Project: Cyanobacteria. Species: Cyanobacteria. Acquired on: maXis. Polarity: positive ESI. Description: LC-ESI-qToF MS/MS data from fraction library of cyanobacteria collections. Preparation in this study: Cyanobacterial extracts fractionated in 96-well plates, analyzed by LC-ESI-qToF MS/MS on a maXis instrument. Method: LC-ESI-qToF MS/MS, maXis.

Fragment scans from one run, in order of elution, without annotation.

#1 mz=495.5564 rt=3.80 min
  147.051;10
  189.092;9
  207.104;13
  231.061;15
  235.100;61
  236.102;41
  237.125;9
  238.116;11
  241.111;17
  251.158;12
  253.110;52
  254.112;22
  255.122;12
  259.124;16
  267.126;100
  268.130;20
  269.147;11
  269.186;12
  271.122;24
  275.147;9
  285.137;84
  286.140;11
  303.148;36
  304.153;9
  305.179;9
  316.080;9
  324.111;10
  482.303;13

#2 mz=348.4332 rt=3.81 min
  119.081;9
  121.063;37
  122.069;4
  125.061;5
  137.129;7
  138.094;9
  152.104;4
  161.128;8
  164.070;5
  175.072;4
  179.048;4
  179.146;5
  187.135;4
  189.032;5
  221.109;4
  233.113;8
  235.101;4
  236.173;4
  250.845;4
  251.123;10
  273.141;14
  291.190;5
  309.133;5
  316.226;100
  316.306;4
  317.231;18
  318.235;6
  346.207;4

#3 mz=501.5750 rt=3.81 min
  54.916;2
  125.130;2
  137.092;2
  140.080;2
  158.093;2
  166.097;2
  187.157;2
  200.081;2
  203.118;2
  231.064;3
  238.094;2
  241.114;2
  243.134;2
  249.180;2
  250.061;2
  251.158;3
  273.143;100
  274.145;24
  275.161;14
  276.166;3
  368.744;2
  400.181;2
  404.281;2
  435.256;2
  481.307;4
  482.327;2
  499.266;2
  499.306;2

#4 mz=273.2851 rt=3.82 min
  107.081;54
  115.040;77
  119.081;69
  121.073;64
  123.080;53
  127.009;53
  135.116;63
  139.006;58
  147.120;64
  148.085;71
  163.152;59
  167.001;55
  171.080;53
  174.068;73
  176.103;53
  177.097;72
  183.172;59
  187.146;100
  195.174;62
  223.163;73
  225.019;67
  225.184;58
  229.151;56
  237.186;53
  242.130;60
  257.200;69
  261.097;65
  271.247;68

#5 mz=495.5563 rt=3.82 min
  169.015;9
  221.124;10
  223.098;17
  224.098;11
  235.098;100
  236.101;13
  237.116;13
  238.106;26
  241.075;10
  248.107;9
  253.111;58
  254.114;11
  257.126;9
  267.127;81
  268.126;23
  269.142;9
  271.120;16
  277.204;10
  285.138;82
  286.142;17
  290.138;9
  303.154;20
  316.123;9
  331.191;9
  334.178;9
  414.265;9
  445.227;9
  464.276;9

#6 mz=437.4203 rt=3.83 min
  109.100;56
  119.089;59
  152.073;55
  158.096;46
  161.094;47
  205.051;58
  221.035;51
  222.042;54
  223.026;91
  226.026;65
  229.205;59
  236.166;100
  237.163;99
  253.131;48
  257.218;47
  263.123;62
  316.130;47
  321.141;47
  325.079;55
  332.209;58
  345.145;53
  349.204;63
  393.321;48
  413.181;49
  421.264;61
  434.242;51
  435.194;61
  435.274;53

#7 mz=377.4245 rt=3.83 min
  129.069;35
  184.118;43
  190.086;42
  196.086;36
  215.080;43
  221.192;36
  225.148;37
  235.102;40
  239.173;37
  246.084;35
  254.142;47
  267.124;37
  268.078;43
  269.102;49
  277.105;39
  293.094;39
  304.237;36
  316.215;34
  341.264;41
  345.148;43
  355.223;36
  357.195;35
  359.174;35
  360.243;35
  361.237;46
  371.144;50
  375.167;40
  375.214;100

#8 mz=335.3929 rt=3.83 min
  135.082;13
  157.098;14
  163.047;14
  165.086;16
  173.132;18
  183.115;15
  185.091;17
  185.127;17
  192.102;15
  197.132;14
  203.138;15
  211.066;15
  215.179;15
  249.087;14
  251.122;18
  252.164;15
  255.176;48
  255.202;14
  263.098;14
  272.178;15
  273.198;20
  292.199;18
  299.213;15
  301.222;18
  315.094;15
  315.191;14
  317.203;15
  333.202;100

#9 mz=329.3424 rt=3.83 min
  123.049;3
  133.110;3
  149.135;2
  151.029;3
  161.064;3
  179.152;2
  193.052;2
  193.119;3
  195.143;4
  196.147;3
  215.033;2
  215.086;3
  224.205;2
  235.104;2
  236.005;2
  241.211;3
  244.221;2
  251.161;100
  252.075;2
  252.164;17
  253.107;2
  254.129;2
  260.069;2
  273.105;2
  283.091;4
  285.134;2
  327.155;4
  327.188;5

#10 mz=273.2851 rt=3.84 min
  95.087;48
  109.103;48
  113.056;52
  115.042;55
  123.117;47
  137.132;45
  143.140;51
  145.103;43
  149.133;49
  153.090;44
  160.136;47
  167.111;57
  177.095;45
  181.121;45
  191.081;52
  211.061;49
  215.060;56
  215.149;51
  223.167;84
  225.115;51
  235.098;100
  237.138;51
  240.116;55
  253.113;87
  255.181;51
  257.190;44
  259.127;46
  260.099;49

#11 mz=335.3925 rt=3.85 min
  120.088;13
  136.088;16
  141.869;16
  143.085;15
  145.101;13
  167.043;16
  171.120;14
  176.980;25
  181.051;13
  183.116;19
  197.104;15
  209.117;16
  211.150;14
  221.112;13
  237.074;17
  237.175;14
  251.166;23
  255.174;17
  279.195;14
  286.099;14
  291.197;15
  307.151;22
  309.868;16
  317.217;14
  319.236;16
  321.231;14
  331.789;16
  333.202;100

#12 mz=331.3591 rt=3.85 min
  46.968;2
  64.010;2
  101.000;2
  118.017;3
  121.062;2
  131.960;2
  145.019;2
  147.114;2
  159.025;3
  185.086;2
  194.127;2
  197.132;2
  251.162;100
  252.166;20
  253.168;3
  256.118;3
  265.226;2
  267.129;3
  269.096;3
  277.211;3
  281.150;2
  287.107;2
  301.112;2
  303.154;2
  304.040;2
  309.147;2
  329.113;2
  329.174;17

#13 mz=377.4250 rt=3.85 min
  130.072;17
  148.124;15
  149.128;14
  151.074;14
  159.118;17
  179.142;14
  203.141;14
  213.090;15
  219.064;14
  222.158;14
  229.070;15
  231.159;15
  235.096;15
  242.205;15
  250.074;23
  252.177;17
  261.181;17
  261.246;15
  275.161;14
  297.179;15
  299.178;15
  304.234;16
  322.130;15
  337.811;16
  359.233;14
  361.233;14
  361.673;16
  375.214;100

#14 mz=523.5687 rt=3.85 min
  100.072;6
  137.097;5
  140.121;7
  172.097;5
  174.092;6
  177.097;7
  178.977;6
  188.076;5
  207.099;6
  231.068;6
  251.162;100
  252.168;30
  271.120;6
  273.142;28
  274.145;8
  285.134;8
  291.078;6
  292.165;6
  295.184;17
  297.146;7
  302.187;7
  307.125;6
  311.180;6
  315.176;5
  425.186;6
  439.135;8
  479.224;6
  521.219;6

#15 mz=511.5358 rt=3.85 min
  128.960;17
  146.991;18
  159.087;19
  204.055;17
  207.086;19
  208.996;18
  235.135;16
  241.085;27
  250.067;40
  251.073;80
  252.076;29
  269.081;100
  270.086;56
  273.145;18
  283.098;26
  284.100;22
  286.335;18
  287.092;22
  287.170;18
  298.192;17
  301.108;47
  369.192;17
  398.170;21
  446.211;31
  479.247;73
  480.247;64
  495.019;20
  509.286;22

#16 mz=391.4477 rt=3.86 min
  93.068;28
  136.071;33
  137.058;42
  139.110;30
  154.086;28
  192.081;35
  235.095;30
  239.115;38
  243.116;44
  253.110;56
  253.160;30
  267.121;30
  278.204;43
  284.124;32
  291.193;70
  293.067;30
  293.208;41
  295.203;32
  311.222;30
  321.174;30
  322.144;32
  345.141;32
  346.140;44
  359.225;30
  360.251;100
  377.202;31
  389.228;44
  389.256;40

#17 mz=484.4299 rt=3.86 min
  109.059;39
  111.079;63
  121.097;29
  129.055;32
  153.126;57
  174.071;29
  189.059;36
  221.114;48
  246.091;32
  251.163;37
  252.166;100
  253.137;36
  253.160;46
  260.162;54
  267.147;36
  274.155;32
  293.145;31
  294.185;31
  318.206;55
  319.219;46
  337.047;34
  338.678;38
  341.197;32
  372.211;68
  373.212;47
  406.258;30
  468.307;37
  469.329;30

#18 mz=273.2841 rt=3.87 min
  106.082;48
  108.091;39
  117.935;39
  123.041;58
  123.113;56
  135.079;70
  143.081;35
  145.099;57
  147.119;39
  153.092;50
  157.122;37
  159.119;37
  166.083;39
  167.105;40
  168.042;60
  185.123;47
  187.074;37
  193.130;44
  199.093;52
  204.110;45
  205.160;39
  211.134;35
  213.758;37
  223.169;100
  237.169;41
  246.060;41
  255.153;38
  271.154;37

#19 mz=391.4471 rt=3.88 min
  131.084;36
  137.058;39
  149.025;41
  154.080;67
  180.062;52
  186.052;43
  193.082;44
  193.125;40
  209.115;41
  243.902;38
  244.095;47
  250.140;47
  253.170;37
  263.167;40
  273.184;44
  275.066;58
  303.140;38
  331.186;88
  332.201;47
  335.115;44
  345.141;71
  347.156;65
  349.176;36
  351.198;39
  358.216;41
  360.248;58
  388.677;39
  389.180;100

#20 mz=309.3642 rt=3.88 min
  95.086;4
  121.098;4
  125.094;7
  131.086;4
  135.081;4
  137.091;6
  147.114;4
  151.114;4
  159.114;4
  163.070;4
  171.103;8
  189.090;4
  189.109;4
  209.119;4
  217.196;4
  223.132;18
  227.180;4
  255.178;4
  261.184;7
  263.196;4
  271.168;4
  273.185;15
  275.199;4
  289.180;12
  291.195;100
  292.200;23
  293.207;4
  307.226;4

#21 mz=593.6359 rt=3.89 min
  83.046;43
  174.087;45
  181.087;49
  191.148;41
  231.134;41
  238.108;43
  262.122;42
  279.097;49
  289.181;53
  309.166;46
  326.168;45
  331.117;41
  363.124;51
  381.174;49
  382.173;41
  383.245;70
  408.227;41
  434.241;100
  435.242;75
  446.158;47
  466.165;42
  477.249;45
  479.262;95
  499.689;43
  509.274;59
  543.303;65
  591.296;44
  591.337;51

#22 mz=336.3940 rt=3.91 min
  110.994;16
  111.080;16
  121.065;18
  133.069;15
  150.952;21
  174.040;16
  178.946;16
  181.116;16
  215.177;18
  221.119;21
  229.155;15
  235.103;16
  243.104;22
  258.280;15
  262.067;16
  273.189;16
  289.198;17
  295.185;16
  296.184;28
  301.138;20
  313.128;16
  314.127;25
  314.152;21
  317.207;18
  319.145;15
  327.121;15
  332.810;16
  334.206;100

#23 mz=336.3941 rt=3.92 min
  107.047;63
  120.870;47
  123.078;66
  135.120;53
  139.073;49
  143.100;53
  145.099;62
  146.117;47
  155.084;48
  165.087;48
  167.069;56
  169.099;59
  194.077;57
  208.089;48
  247.044;53
  252.095;57
  266.213;48
  274.182;48
  275.129;61
  275.192;67
  295.074;51
  305.156;53
  313.139;59
  314.156;69
  319.226;57
  323.071;62
  334.148;54
  334.210;100

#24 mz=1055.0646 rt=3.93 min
  145.125;2
  153.125;2
  180.097;2
  240.123;2
  259.051;2
  316.025;3
  318.204;6
  350.233;3
  357.196;2
  372.211;7
  373.220;2
  391.241;2
  418.262;2
  422.192;2
  467.237;2
  481.275;3
  484.179;100
  485.183;28
  486.180;14
  487.188;5
  488.180;3
  489.163;2
  490.285;2
  497.672;2
  593.329;49
  594.331;17
  595.336;6
  884.940;2

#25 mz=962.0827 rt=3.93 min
  166.098;5
  269.110;5
  295.139;4
  347.143;8
  379.176;5
  389.224;11
  391.242;51
  392.245;7
  393.142;5
  393.252;7
  395.276;8
  399.193;4
  419.108;4
  423.167;4
  436.128;4
  515.263;4
  528.188;4
  549.128;4
  549.207;5
  593.330;100
  594.333;52
  595.333;18
  609.297;5
  619.452;5
  655.341;6
  656.347;6
  738.695;5
  767.319;5

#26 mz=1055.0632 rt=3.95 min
  198.081;1
  218.112;1
  316.024;1
  318.200;3
  340.194;1
  350.234;2
  353.182;2
  372.160;1
  372.210;9
  377.076;1
  404.184;3
  452.157;3
  454.162;1
  483.229;1
  484.180;100
  485.184;26
  485.283;1
  486.178;7
  487.184;2
  488.180;1
  489.187;2
  593.330;29
  594.334;14
  595.342;2
  597.392;1
  598.401;1
  944.720;1

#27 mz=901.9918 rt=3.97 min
  334.231;1
  592.362;1
  593.331;100
  594.333;34
  594.669;1
  595.337;11
  596.344;2

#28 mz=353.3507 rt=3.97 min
  90.961;74
  129.045;54
  131.087;61
  181.041;74
  193.122;59
  211.996;59
  218.188;74
  219.112;57
  235.094;88
  237.169;54
  241.071;58
  248.137;68
  252.092;64
  255.174;55
  275.103;70
  275.160;78
  284.102;55
  295.153;100
  301.221;57
  305.166;58
  305.205;66
  310.143;66
  319.221;62
  335.213;57
  347.149;91
  351.179;64
  351.213;62
  351.306;68

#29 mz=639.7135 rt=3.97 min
  125.042;2
  139.118;2
  140.072;2
  190.055;2
  197.122;2
  203.077;3
  224.165;2
  251.101;2
  266.288;2
  272.147;2
  288.063;2
  315.160;3
  328.162;2
  329.185;2
  330.701;2
  331.188;100
  332.191;29
  333.203;5
  334.204;3
  335.219;22
  336.218;4
  353.160;2
  485.238;2
  511.297;2
  580.178;2
  606.287;2
  617.266;2
  623.346;3

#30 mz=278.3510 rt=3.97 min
  94.075;94
  123.027;59
  127.061;89
  131.087;58
  133.097;69
  137.090;61
  139.003;100
  139.087;86
  151.111;78
  155.111;87
  167.921;75
  178.999;81
  188.038;89
  193.978;64
  205.121;67
  205.982;66
  211.056;66
  220.138;61
  230.202;59
  236.055;81
  243.117;78
  243.170;87
  249.217;70
  255.878;66
  258.108;58
  261.089;69
  262.185;67
  273.202;59

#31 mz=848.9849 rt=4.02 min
  149.127;2
  201.126;2
  218.115;2
  261.231;2
  279.101;2
  281.269;2
  313.210;2
  359.204;2
  372.167;2
  378.778;2
  405.151;2
  440.950;2
  466.894;2
  483.768;2
  540.755;2
  592.081;3
  593.331;100
  593.406;7
  593.476;2
  594.152;2
  594.335;33
  595.335;11
  596.349;2
  603.244;2
  638.871;2
  666.861;2
  785.288;2
  793.370;2

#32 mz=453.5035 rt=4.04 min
  148.064;66
  178.090;63
  183.030;100
  193.106;72
  214.921;70
  223.207;57
  225.128;63
  231.214;59
  253.177;63
  256.213;73
  257.115;59
  260.026;63
  270.120;65
  304.955;58
  305.149;56
  314.658;57
  323.161;56
  341.229;62
  372.692;56
  395.149;56
  402.225;65
  404.223;65
  415.220;57
  423.235;54
  437.106;65
  443.247;57
  451.140;66
  451.268;62

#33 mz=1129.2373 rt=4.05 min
  175.097;6
  189.126;7
  290.092;6
  303.154;6
  345.203;7
  357.167;6
  377.196;6
  388.196;8
  389.188;10
  432.356;7
  469.201;6
  490.213;7
  502.247;10
  503.261;8
  525.741;8
  555.309;9
  557.337;6
  558.312;73
  559.316;17
  560.333;16
  593.330;100
  594.281;6
  594.333;40
  595.335;12
  697.378;7
  814.433;6
  861.577;6
  1127.616;7

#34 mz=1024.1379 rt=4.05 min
  137.095;4
  229.080;3
  247.129;4
  331.186;3
  353.204;3
  376.119;4
  402.220;4
  410.184;3
  449.337;4
  451.233;3
  451.271;3
  452.264;4
  453.272;100
  454.158;3
  454.273;20
  455.277;13
  456.265;4
  457.290;3
  459.321;4
  593.330;43
  594.334;26
  609.240;3
  609.288;3
  625.265;3
  678.222;3
  689.147;4
  723.247;4
  761.401;3

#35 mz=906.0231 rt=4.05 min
  131.082;2
  134.951;2
  173.115;2
  205.052;3
  245.836;2
  315.164;2
  325.174;2
  336.244;2
  337.197;2
  353.114;3
  368.220;2
  371.104;2
  379.262;2
  421.079;2
  422.223;2
  489.020;2
  576.279;2
  585.323;3
  593.108;2
  593.331;100
  594.332;31
  595.266;2
  595.336;11
  596.145;2
  606.077;2
  607.346;2
  609.328;2
  727.502;2

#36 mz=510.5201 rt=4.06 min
  124.054;44
  135.046;46
  145.123;36
  159.119;37
  195.107;43
  197.155;42
  213.119;44
  234.073;38
  237.078;80
  254.099;41
  272.147;38
  273.146;38
  274.101;38
  279.097;43
  280.202;52
  291.171;46
  293.096;45
  305.167;42
  351.191;37
  365.126;40
  417.176;48
  433.205;44
  452.730;37
  473.239;51
  474.280;100
  490.232;38
  496.285;38
  508.961;38

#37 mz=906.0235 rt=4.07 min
  173.133;4
  231.063;4
  333.198;4
  334.236;6
  335.210;4
  336.249;4
  337.165;4
  339.170;4
  353.174;4
  359.189;4
  360.072;4
  443.242;4
  476.235;4
  504.585;4
  505.291;5
  520.793;6
  549.176;4
  550.188;4
  571.299;5
  593.329;100
  593.510;4
  594.332;48
  595.334;13
  596.338;6
  609.289;6
  678.103;4
  680.882;4
  753.134;4

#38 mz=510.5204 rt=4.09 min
  119.048;42
  129.076;39
  137.102;39
  147.081;38
  147.122;48
  150.093;57
  164.079;43
  165.051;40
  215.131;44
  279.197;44
  356.250;43
  361.678;44
  384.253;47
  386.238;58
  390.213;42
  391.664;48
  396.178;47
  401.295;40
  424.228;43
  456.265;44
  470.120;40
  474.285;100
  475.281;76
  488.751;39
  489.385;41
  498.254;41
  507.266;40
  507.302;39

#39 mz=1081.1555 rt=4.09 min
  91.056;2
  241.770;2
  305.139;2
  311.146;2
  334.205;2
  383.225;2
  416.218;2
  448.214;2
  474.284;6
  475.290;2
  508.306;2
  509.311;2
  510.259;100
  511.260;28
  511.349;2
  511.811;2
  512.257;31
  513.256;10
  514.257;6
  571.358;2
  593.330;64
  594.335;23
  595.336;4
  596.353;2
  710.086;2
  710.309;2
  714.398;2
  1077.554;2

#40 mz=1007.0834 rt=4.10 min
  155.102;5
  157.060;4
  214.134;5
  223.125;8
  224.138;6
  236.193;5
  249.129;5
  400.246;6
  412.230;5
  433.216;5
  434.198;11
  434.252;25
  436.225;9
  437.227;7
  437.280;8
  438.222;8
  439.224;10
  476.157;4
  526.229;5
  571.351;7
  593.232;5
  593.331;100
  593.437;5
  594.331;34
  595.339;9
  596.342;6
  596.544;5
  717.419;5

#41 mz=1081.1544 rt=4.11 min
  149.056;1
  267.064;1
  353.168;1
  376.277;1
  414.725;1
  425.266;1
  427.159;1
  459.149;1
  469.240;1
  474.283;3
  490.239;1
  503.669;1
  507.254;1
  510.259;100
  510.429;2
  511.261;28
  512.256;31
  513.262;13
  514.258;2
  515.294;2
  515.404;1
  524.068;1
  593.330;53
  594.333;22
  595.341;5
  596.328;2
  609.300;1
  678.341;1

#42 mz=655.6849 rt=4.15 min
  131.084;9
  141.067;8
  248.049;7
  267.080;7
  279.089;11
  284.192;10
  291.197;7
  329.147;10
  330.142;9
  331.153;7
  347.159;24
  347.220;14
  347.272;7
  349.197;100
  350.198;28
  351.210;11
  351.254;10
  353.218;8
  359.140;8
  363.133;7
  365.163;20
  366.161;7
  393.262;12
  429.242;7
  469.274;7
  501.746;7
  537.267;8
  635.420;8

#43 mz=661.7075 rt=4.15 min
  168.061;6
  171.110;6
  177.093;6
  185.049;6
  218.112;6
  277.215;6
  285.115;6
  286.107;11
  291.187;12
  292.196;8
  297.197;6
  309.219;6
  331.192;6
  333.166;9
  349.197;15
  350.197;20
  350.229;8
  351.246;9
  353.170;100
  353.235;6
  354.174;31
  393.261;20
  508.256;6
  508.754;7
  566.226;6
  571.356;8
  623.359;7
  642.360;8

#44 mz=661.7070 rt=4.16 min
  145.058;5
  147.078;6
  207.132;6
  233.078;5
  275.198;6
  283.122;6
  315.068;5
  329.140;7
  331.187;5
  337.151;6
  349.200;13
  350.202;9
  351.131;7
  351.200;9
  352.223;6
  352.307;7
  353.169;100
  354.171;38
  354.211;6
  355.186;23
  363.121;8
  371.176;8
  393.257;14
  419.230;9
  508.243;6
  594.218;6
  641.347;12
  642.358;6

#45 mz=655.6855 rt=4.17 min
  117.077;5
  155.089;6
  209.050;5
  260.074;5
  267.097;5
  271.069;5
  273.176;5
  283.093;5
  283.190;5
  285.102;5
  294.159;5
  329.140;14
  331.188;6
  333.246;5
  345.242;5
  347.156;12
  347.219;7
  348.159;6
  349.197;100
  350.202;23
  352.226;5
  363.121;6
  363.213;6
  365.157;6
  369.033;5
  381.150;9
  393.264;8
  460.258;5

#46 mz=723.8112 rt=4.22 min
  107.967;6
  133.101;6
  263.115;5
  275.129;5
  285.109;6
  289.097;6
  325.185;5
  331.184;9
  334.209;5
  335.157;5
  350.237;7
  351.251;15
  352.252;6
  353.169;100
  354.172;25
  355.189;10
  356.183;7
  381.256;6
  392.897;6
  393.259;52
  394.266;18
  394.326;6
  395.270;11
  413.221;8
  413.263;6
  416.157;7
  502.272;5
  721.383;8

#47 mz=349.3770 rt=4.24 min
  103.941;15
  119.085;23
  133.062;13
  139.012;13
  148.089;12
  153.021;27
  163.104;13
  171.097;22
  173.060;15
  181.132;12
  227.055;12
  237.079;13
  239.111;12
  245.081;15
  260.069;18
  261.081;13
  265.072;17
  273.194;20
  277.925;12
  285.087;12
  291.197;25
  292.197;21
  306.183;13
  308.226;13
  329.143;50
  347.154;100
  347.182;15
  347.222;25

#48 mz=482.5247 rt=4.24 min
  123.083;8
  171.035;7
  213.137;7
  223.129;16
  227.175;7
  237.148;8
  245.080;8
  250.034;8
  258.102;8
  273.104;8
  273.182;11
  278.078;13
  291.196;100
  292.199;36
  294.196;10
  295.082;8
  327.222;8
  328.674;7
  329.136;34
  329.190;10
  331.151;10
  347.153;44
  365.160;46
  366.159;13
  389.231;8
  418.203;8
  425.172;11
  480.234;12

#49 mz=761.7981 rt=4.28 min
  110.053;42
  128.073;46
  171.100;36
  196.107;47
  226.912;40
  239.123;37
  262.116;50
  269.199;35
  288.922;38
  311.175;41
  337.206;43
  341.164;37
  343.193;48
  351.184;36
  389.251;36
  391.988;45
  393.257;91
  450.235;78
  454.273;47
  626.790;38
  628.844;38
  648.322;100
  649.353;38
  650.121;38
  677.355;37
  691.894;54
  747.843;43
  759.392;48

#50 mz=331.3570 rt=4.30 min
  121.066;52
  151.109;65
  237.225;54
  293.209;64
  295.217;100
  302.037;52
  329.260;89

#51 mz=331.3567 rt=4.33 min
  201.063;61
  202.828;63
  228.930;60
  233.107;76
  249.115;78
  253.170;76
  255.230;63
  264.114;63
  277.212;98
  312.183;64
  329.175;100
